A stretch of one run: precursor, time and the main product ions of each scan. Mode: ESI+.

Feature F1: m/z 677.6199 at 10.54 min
142.9403:54 158.9637:64 161.1190:73 164.9236:68 194.0559:56 200.9532:96 226.9451:100 265.9655:86 363.1765:56 397.2127:88 472.8987:56 602.5121:63 644.4135:57 675.4731:70

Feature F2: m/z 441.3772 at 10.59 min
133.0912:79 172.0316:79 199.0939:65 238.9022:70 265.9620:70 303.1381:62 315.1478:70 341.1889:63 371.1636:76 406.2090:68 438.2246:73 439.1581:68 439.2874:70 439.3427:100

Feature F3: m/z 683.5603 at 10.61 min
158.9612:60 196.9263:65 291.1946:99 515.1315:61 536.3405:83 550.3004:64 613.3267:100 615.7889:69 620.4885:68 650.4411:73 679.4701:61 680.3781:68 680.4403:64 681.4374:91

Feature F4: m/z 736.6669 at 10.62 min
158.9648:75 226.9516:100 265.9659:66 287.3300:36 320.3288:35 430.9066:88 493.3024:33 562.8856:32 566.8969:56 597.7283:39 668.3337:37 674.5311:31 733.3522:39 733.5463:55

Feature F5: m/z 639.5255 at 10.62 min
128.9753:59 158.9666:100 203.0320:70 228.2067:64 301.7221:60 362.9137:65 419.2400:76 550.3191:63 560.3392:72 569.3144:69 570.3358:84 637.1031:67 637.3813:62 637.5165:69

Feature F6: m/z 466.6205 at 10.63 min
129.9848:69 149.1333:35 154.1956:35 200.9419:35 226.9487:56 239.1463:41 274.1384:36 352.7983:60 378.7949:38 401.9398:36 463.2796:35 463.7759:100 464.1821:66 464.2928:83

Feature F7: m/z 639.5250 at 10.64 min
128.9524:69 136.1170:67 158.9625:72 165.0130:54 198.0556:61 255.2300:54 337.1274:59 361.2510:61 385.2311:65 569.3195:100 570.3101:82 575.3160:65 617.9178:54 637.5994:56

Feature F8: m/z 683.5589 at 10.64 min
117.0914:57 173.0816:65 226.9509:100 301.0308:60 341.4007:65 384.9109:76 401.9278:56 613.3317:89 617.8774:59 618.4769:77 619.4026:81 663.3478:57 680.4600:73 681.4330:60

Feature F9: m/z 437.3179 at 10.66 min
129.9849:50 171.0616:55 184.8859:100 248.9310:64 252.8747:64 265.9611:55 320.8607:73 345.3498:54 350.7806:61 389.8456:54 393.2710:65 395.6737:51 434.2890:69 435.2231:55

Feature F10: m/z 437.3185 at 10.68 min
129.0519:89 134.9634:87 135.0096:98 156.9579:89 185.8829:94 186.8862:87 207.9949:89 268.1558:89 306.7888:91 379.9149:100 394.3329:96 433.0359:96 434.2084:91 435.2664:96

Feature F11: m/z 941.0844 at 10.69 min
158.9648:15 191.1280:11 226.9530:30 241.9670:10 243.9426:9 284.8189:10 419.9404:11 447.9185:10 498.9066:14 522.5978:100 523.5992:56 524.6028:24 634.9343:10 824.3617:11

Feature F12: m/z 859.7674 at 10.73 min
226.9486:4 227.9537:2 265.9621:3 315.1601:4 441.2981:100 442.3005:34 442.3634:3 443.3040:5

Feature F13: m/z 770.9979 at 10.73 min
158.9634:44 164.9134:19 167.9810:19 226.9511:100 294.9355:29 362.9271:42 430.9122:55 431.9348:20 498.9035:86 566.8885:49 590.4763:21 634.8855:19 757.7516:19 769.4244:27

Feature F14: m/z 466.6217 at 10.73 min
120.0967:76 129.0902:58 158.9668:70 226.9455:50 275.1682:91 276.1647:70 284.9695:53 307.2173:76 419.3154:86 426.1771:57 463.2926:93 463.7763:100 464.2781:69 464.3138:85

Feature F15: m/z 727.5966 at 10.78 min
133.0929:53 158.9659:91 222.9615:100 232.0850:47 248.9464:48 252.8810:47 311.2974:52 321.8612:53 362.9221:71 385.1957:46 524.8318:58 685.4259:97 689.9441:49 725.4557:68

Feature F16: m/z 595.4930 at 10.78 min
154.0844:31 226.9535:100 252.8842:49 310.1575:30 320.8589:30 331.2565:28 346.8004:34 383.6859:28 512.2888:28 525.2874:44 526.3052:41 535.6252:38 548.7320:33 577.4654:30

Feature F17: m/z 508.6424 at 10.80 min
142.9393:13 172.1142:11 191.1745:11 256.2678:16 256.3052:11 267.8231:13 284.2929:27 386.9978:13 441.2971:100 441.3447:14 442.3032:51 442.8653:16 506.2933:11 506.7912:26

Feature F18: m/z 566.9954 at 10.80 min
148.1191:17 158.9637:67 226.9507:100 282.3126:17 294.9395:52 298.9350:17 357.2265:19 362.9246:93 430.9117:71 479.2518:18 532.8562:19 548.4631:33 564.6205:21 565.3438:21

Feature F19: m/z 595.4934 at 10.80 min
173.0814:61 183.0639:73 184.8849:72 226.9495:68 252.8796:76 256.8311:83 271.1483:75 320.8662:64 455.3261:64 522.3718:67 578.5120:100 592.3868:100 593.3203:65 593.3780:73

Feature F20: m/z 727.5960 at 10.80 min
158.9608:85 164.9184:45 193.0857:58 265.9605:62 308.2224:49 311.2530:47 414.3358:58 441.8201:49 588.4736:64 592.8137:84 641.2261:60 657.3821:65 685.4343:100 686.4297:75

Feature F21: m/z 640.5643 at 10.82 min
122.0935:31 176.1366:31 226.9507:100 243.1722:32 272.1912:30 283.2620:31 294.9441:32 301.7178:34 430.9179:45 440.9934:31 607.5199:31 624.8907:34 637.9641:60 638.4750:32

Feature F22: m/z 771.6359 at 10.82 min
158.9640:23 226.9522:100 276.2307:9 298.9763:10 338.3520:9 360.2452:14 360.8686:9 362.9268:20 375.2245:14 430.9166:48 498.9024:38 566.8893:23 634.8799:13 703.8588:10

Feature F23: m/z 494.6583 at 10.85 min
158.9616:46 226.9510:100 236.2379:19 248.8960:19 270.3183:32 318.7913:29 362.9292:34 447.7748:20 452.4860:46 456.3245:20 463.7860:23 492.2774:18 492.5103:23 492.5510:53

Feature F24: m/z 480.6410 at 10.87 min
158.9682:11 167.0280:7 255.1406:7 268.3084:6 331.0750:6 366.8882:6 377.7377:7 398.8891:6 441.2977:100 442.2994:46 443.3052:13 477.3185:8 478.2780:11 478.3158:7

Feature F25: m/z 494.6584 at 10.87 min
121.0623:24 158.9635:43 226.9519:100 231.0583:28 242.2792:26 250.2538:28 270.3231:29 271.3087:24 294.9415:41 424.2073:26 430.9229:37 452.4730:52 456.3221:26 492.5551:51

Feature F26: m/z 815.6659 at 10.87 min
129.9914:31 158.9682:45 200.9528:36 226.9531:100 242.9363:29 403.3564:30 447.9219:35 529.0277:31 589.6879:30 657.3688:33 678.9025:30 683.4933:29 778.5240:35 813.0533:35

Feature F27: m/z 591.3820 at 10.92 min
126.0609:12 142.9376:28 164.9203:100 173.0761:32 178.9978:13 210.9211:20 252.8715:17 253.8746:12 388.8438:14 456.8390:12 525.2851:30 589.3419:13 589.3991:18 589.4413:50

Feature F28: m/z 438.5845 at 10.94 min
135.0051:51 199.0931:53 201.0350:59 204.1731:54 214.2472:68 253.3169:53 300.9619:56 315.1537:68 316.1612:64 364.2867:54 371.1642:100 398.2584:59 399.2080:54 419.7611:54

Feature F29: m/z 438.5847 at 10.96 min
158.9914:69 199.0934:54 214.2581:60 256.0226:56 259.1162:63 301.1902:60 316.1546:57 347.7319:53 371.1655:57 371.2318:53 401.2891:65 435.2879:63 436.2159:100 436.4867:59

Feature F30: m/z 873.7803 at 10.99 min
226.9502:58 265.9630:38 266.8155:12 294.9381:14 438.5031:42 441.2984:89 442.2959:25 455.3130:100 456.3160:12 550.6039:12 561.5174:12 566.9039:15 605.2722:19 605.8962:11

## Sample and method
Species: Cyanobacteria
Mass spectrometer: maXis
Preparation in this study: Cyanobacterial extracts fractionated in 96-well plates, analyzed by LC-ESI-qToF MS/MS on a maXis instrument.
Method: LC-ESI-qToF MS/MS, maXis
Dataset: Cyanobacteria
